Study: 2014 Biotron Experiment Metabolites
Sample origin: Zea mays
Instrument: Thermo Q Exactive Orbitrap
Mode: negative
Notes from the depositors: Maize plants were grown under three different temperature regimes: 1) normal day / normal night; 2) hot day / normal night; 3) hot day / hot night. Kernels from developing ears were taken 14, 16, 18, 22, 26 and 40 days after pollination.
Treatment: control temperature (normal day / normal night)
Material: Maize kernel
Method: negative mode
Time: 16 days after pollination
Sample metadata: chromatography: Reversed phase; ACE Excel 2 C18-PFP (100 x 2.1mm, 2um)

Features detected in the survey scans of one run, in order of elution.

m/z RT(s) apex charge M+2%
340.2131 549 5.3e4 - -
368.8885 549 4.5e4 - -
429.2109 549 2.6e4 - -
146.9609 549 1.9e5 - -
175.9595 549 1.7e5 - -
736.2066 549 1.1e5 1 -
185.0821 549 2.7e4 - -
319.1293 550 3.2e4 - -
91.0263 551 2.7e4 - -
279.1225 552 1.7e5 1 -
347.1108 552 4.5e4 1 -
217.0119 552 2.8e4 - -
419.1933 553 1.8e5 1 -
78.9581 553 4.2e4 - -
886.2397 553 2.3e4 - -
441.1747 553 1.5e5 1 -
908.2405 553 7.8e4 1 -
509.1621 553 4.4e4 - -
149.0244 554 5.8e4 - -
446.9052 556 1.0e5 - -
297.1335 556 5.0e4 - -
164.0355 556 2.3e4 - -
289.1184 557 4.8e4 1 -
159.0298 557 2.6e4 - -
542.1481 557 2.5e4 - -
291.0490 558 5.6e4 - -
78.9581 558 4.5e4 - -
243.1240 559 4.1e4 - -
273.1710 559 4.9e4 - -
277.0662 560 2.1e5 1 -
345.0529 560 7.5e4 - -
541.1452 560 7.1e4 - -
271.0496 560 6.7e4 - -
204.0663 560 5.6e4 - -
339.0381 560 3.5e4 - -
413.0419 560 2.5e4 - -
349.1870 561 5.9e4 - -
193.0504 561 2.9e4 - -
232.9335 561 2.6e4 - -
368.8906 562 3.4e4 - -
349.1063 562 2.3e4 - -
359.1333 563 1.5e5 1 -
341.1589 563 5.0e4 - -
313.1296 564 8.5e4 - -
113.1099 564 6.1e4 - -
91.0930 564 3.3e4 - -
145.0867 564 2.3e5 1 -
233.0820 564 7.8e4 - -
427.1225 564 3.6e4 - -
111.0084 564 3.3e4 - -
303.0499 564 2.8e4 - -
393.2123 564 2.3e4 - -
213.0745 565 9.4e4 - -
379.9214 565 2.8e4 - -
281.0611 565 2.6e4 - -
198.9804 565 2.5e4 - -
804.7128 566 4.1e4 2 -
180.9890 567 1.3e5 - -
229.1448 567 3.5e4 - -
143.0715 567 3.0e4 - -
617.1582 567 2.7e4 - -
571.1556 568 1.5e5 1 8
197.0813 568 2.3e4 - -
629.6624 568 2.6e4 - -
112.8597 569 4.9e4 - -
90.9123 569 2.6e4 - -
340.2133 569 2.4e4 - -
199.0975 570 6.8e4 - -
643.1847 570 7.0e4 1 -
629.1604 570 4.8e4 - -
343.1396 570 4.4e4 - -
575.1578 571 2.4e4 - -
299.9192 572 3.1e4 - -
158.9253 573 3.8e4 - -
894.2395 573 2.7e4 - -
173.9260 573 2.3e4 - -
395.2090 574 1.4e5 1 -
214.1450 575 1.5e5 1 -
282.1321 575 2.4e4 - -
89.0238 576 2.5e5 1 -
379.1533 576 2.3e5 1 30
547.1397 576 1.8e5 1 -
473.1349 576 1.6e5 1 -
687.3575 576 1.3e5 1 -
401.1357 576 1.3e5 - -
709.3394 576 1.0e5 1 -
541.1203 576 9.5e4 1 -
441.1527 576 8.6e4 - -
615.1265 576 6.2e4 1 -
463.1353 576 5.5e4 - -
469.1215 576 5.3e4 - -
609.1077 576 5.1e4 1 -
443.1009 576 4.2e4 1 -
777.3264 576 3.2e4 - -
683.1114 576 3.0e4 - -
427.1265 576 2.7e4 - -
227.0926 576 9.3e4 - -
403.1315 576 3.9e4 - -
537.1083 576 2.5e4 - -
511.0878 576 2.2e4 - -
